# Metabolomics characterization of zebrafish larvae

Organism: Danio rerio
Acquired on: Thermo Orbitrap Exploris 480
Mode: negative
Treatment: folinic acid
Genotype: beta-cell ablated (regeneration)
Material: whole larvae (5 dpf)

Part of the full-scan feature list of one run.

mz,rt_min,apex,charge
91.004,1.96,6.3e4,-
269.131,1.97,5.7e5,1
340.122,1.97,4.9e5,1
513.289,1.97,3.5e5,-
450.232,1.97,3.0e5,1
458.222,1.97,2.8e5,-
316.159,1.97,2.8e5,-
279.160,1.97,2.5e5,-
769.529,1.97,2.4e5,1
390.232,1.97,2.4e5,-
434.294,1.97,2.4e5,1
404.247,1.97,2.2e5,1
342.138,1.97,2.1e5,-
452.248,1.97,1.6e5,-
432.279,1.97,1.5e5,-
227.038,1.97,1.5e5,-
795.545,1.97,1.5e5,1
418.263,1.97,1.4e5,-
369.174,1.97,1.2e5,-
351.221,1.97,1.2e5,-
402.232,1.97,1.2e5,-
255.124,1.97,9.3e4,-
420.279,1.97,8.3e4,-
491.300,1.97,8.2e4,-
237.113,1.97,7.9e4,-
406.100,1.97,7.6e4,-
346.112,1.97,7.3e4,-
661.357,1.97,7.0e4,-
384.185,1.97,6.7e4,-
340.158,1.97,6.6e4,-
341.270,1.97,6.4e4,-
424.216,1.99,4.7e5,1
326.143,1.99,4.6e5,1
134.895,1.99,4.1e5,-
454.227,1.99,4.1e5,1
246.024,1.99,3.8e5,-
349.061,1.99,3.2e5,1
426.232,1.99,1.7e5,-
239.096,1.99,1.6e5,-
303.146,1.99,1.4e5,-
